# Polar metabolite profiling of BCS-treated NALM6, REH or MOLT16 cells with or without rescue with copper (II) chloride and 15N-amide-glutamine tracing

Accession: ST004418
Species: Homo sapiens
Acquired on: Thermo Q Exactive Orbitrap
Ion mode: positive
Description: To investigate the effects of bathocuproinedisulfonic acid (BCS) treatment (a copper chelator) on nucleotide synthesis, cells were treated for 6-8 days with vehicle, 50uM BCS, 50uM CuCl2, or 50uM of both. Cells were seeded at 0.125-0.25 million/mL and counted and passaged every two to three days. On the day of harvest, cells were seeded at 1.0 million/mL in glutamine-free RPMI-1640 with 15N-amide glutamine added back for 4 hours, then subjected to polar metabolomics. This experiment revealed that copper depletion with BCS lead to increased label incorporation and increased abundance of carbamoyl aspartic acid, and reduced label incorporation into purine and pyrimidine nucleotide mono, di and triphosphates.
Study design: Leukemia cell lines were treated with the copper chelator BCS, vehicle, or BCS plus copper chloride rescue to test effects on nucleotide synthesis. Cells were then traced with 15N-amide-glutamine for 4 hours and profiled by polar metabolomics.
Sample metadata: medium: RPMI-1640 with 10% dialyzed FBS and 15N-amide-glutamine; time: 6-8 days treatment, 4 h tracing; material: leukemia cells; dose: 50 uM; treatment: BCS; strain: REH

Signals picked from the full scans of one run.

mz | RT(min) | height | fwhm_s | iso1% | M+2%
122.007 | 17.69 | 9.0e4 | 230 | - | -
302.242 | 17.69 | 8.3e4 | 87 | - | -
256.983 | 17.72 | 8.7e4 | 219 | - | -
180.045 | 17.77 | 7.9e4 | 362 | - | -
311.944 | 17.82 | 9.5e4 | 179 | - | -
378.899 | 17.87 | 1.1e5 | 158 | 26 | -
166.085 | 17.90 | 1.1e5 | 31 | - | -
221.017 | 17.90 | 9.8e4 | 221 | - | -
269.060 | 17.90 | 8.7e4 | 32 | - | -
274.994 | 17.92 | 1.1e5 | 199 | - | -
351.936 | 18.00 | 2.2e5 | 164 | - | -
135.077 | 18.13 | 1.7e5 | 36 | - | -
452.880 | 18.13 | 1.5e5 | 164 | - | -
198.001 | 18.16 | 9.1e4 | 173 | - | -
440.942 | 18.18 | 1.2e5 | 34 | - | -
244.932 | 18.18 | 1.0e5 | 237 | - | -
374.902 | 18.21 | 3.6e5 | 133 | - | -
140.959 | 18.21 | 7.7e4 | 227 | - | -
119.086 | 18.23 | 3.5e5 | 484 | - | -
418.892 | 18.31 | 7.7e4 | 118 | - | -
297.959 | 18.34 | 1.8e5 | 164 | - | -
88.076 | 18.36 | 6.1e5 | 119 | - | -
143.040 | 18.36 | 3.3e5 | 231 | - | -
197.017 | 18.39 | 1.5e5 | 193 | - | -
120.972 | 18.41 | 8.4e4 | 147 | - | -
273.959 | 18.47 | 9.8e4 | 118 | - | -
438.840 | 18.49 | 1.2e5 | 84 | - | -
344.891 | 18.52 | 7.6e4 | 139 | - | -
119.040 | 18.54 | 9.6e4 | 133 | - | -
296.925 | 18.57 | 2.0e5 | 57 | - | -
161.050 | 18.57 | 1.3e5 | 164 | - | -
168.946 | 18.59 | 5.5e5 | 20 | - | -
202.922 | 18.59 | 1.3e5 | 49 | - | -
422.866 | 18.59 | 1.0e5 | 79 | - | -
266.914 | 18.59 | 9.1e4 | 49 | - | -
186.944 | 18.62 | 2.8e5 | 62 | 15 | 14
362.897 | 18.62 | 1.1e5 | 15 | - | -
226.937 | 18.65 | 2.2e5 | 23 | 11 | -
218.949 | 18.65 | 1.0e5 | 29 | - | -
202.934 | 18.65 | 9.2e4 | 29 | - | -
464.843 | 18.67 | 1.4e5 | 11 | - | -
290.883 | 18.67 | 1.3e5 | 12 | - | -
398.871 | 18.67 | 1.3e5 | 11 | - | -
570.808 | 18.67 | 9.5e4 | 9 | - | -
308.885 | 18.67 | 8.1e4 | 15 | - | -
75.055 | 18.72 | 8.7e4 | 51 | - | -
131.086 | 18.80 | 4.9e5 | 604 | - | -
135.102 | 18.80 | 7.7e4 | 89 | - | -
119.086 | 18.85 | 3.9e5 | 27 | - | -
184.920 | 18.85 | 7.9e4 | 6 | - | -
292.907 | 18.87 | 2.4e5 | 12 | - | -
374.856 | 18.87 | 1.0e5 | 9 | - | -
129.139 | 18.90 | 4.5e5 | 172 | - | -
169.005 | 18.90 | 8.8e4 | 6 | - | -
84.963 | 18.92 | 4.4e5 | 13 | - | -
332.868 | 18.92 | 3.3e5 | 33 | - | -
250.891 | 18.92 | 1.7e5 | 27 | - | -
217.105 | 18.92 | 1.6e5 | 12 | - | -
700.792 | 18.92 | 1.6e5 | 12 | - | -
128.977 | 18.92 | 1.4e5 | 10 | - | -
331.208 | 18.92 | 1.3e5 | 13 | - | -
286.927 | 18.94 | 3.0e5 | 45 | - | -
425.286 | 18.94 | 2.4e5 | 29 | - | -
644.336 | 18.94 | 1.9e5 | 12 | - | -
700.763 | 18.94 | 1.8e5 | 9 | - | -
203.223 | 18.94 | 1.8e5 | 25 | - | -
77.642 | 18.94 | 1.7e5 | 16 | - | -
128.945 | 18.97 | 8.0e5 | 15 | - | -
234.823 | 18.97 | 3.7e5 | 23 | - | -
675.334 | 18.97 | 3.7e5 | 20 | - | -
708.308 | 18.97 | 3.5e5 | 22 | - | -
72.757 | 18.97 | 3.1e5 | 20 | - | -
266.172 | 18.97 | 3.0e5 | 60 | - | -
418.960 | 18.97 | 3.0e5 | 23 | - | -
274.790 | 18.97 | 3.0e5 | 19 | - | -
226.905 | 18.97 | 2.6e5 | 33 | - | -
88.978 | 18.97 | 2.0e5 | 9 | - | -
168.888 | 18.97 | 1.6e5 | 10 | - | -
296.908 | 18.97 | 1.6e5 | 9 | - | -
739.811 | 18.99 | 8.2e5 | 14 | - | -
234.908 | 18.99 | 7.8e5 | 10 | - | -
528.856 | 18.99 | 6.0e5 | 25 | - | -
320.903 | 18.99 | 5.5e5 | 25 | - | -
854.287 | 18.99 | 5.0e5 | 14 | - | -
663.846 | 18.99 | 4.9e5 | 13 | - | -
865.280 | 18.99 | 3.5e5 | 19 | - | -
981.736 | 18.99 | 3.3e5 | 19 | - | -
717.328 | 18.99 | 3.3e5 | 9 | - | -
885.289 | 18.99 | 2.5e5 | 23 | - | -
805.757 | 18.99 | 2.5e5 | 7 | - | -
98.309 | 18.99 | 2.1e5 | 19 | - | -
438.832 | 18.99 | 1.8e5 | 30 | - | -
85.219 | 18.99 | 1.7e5 | 29 | - | -
234.905 | 19.02 | 9.3e5 | 30 | - | -
234.927 | 19.02 | 7.1e5 | 30 | - | -
465.885 | 19.02 | 6.9e5 | 22 | - | -
292.875 | 19.02 | 6.0e5 | 30 | - | -
802.779 | 19.02 | 5.9e5 | 26 | - | -
932.700 | 19.02 | 5.5e5 | 20 | - | -
969.773 | 19.02 | 5.1e5 | 20 | - | -
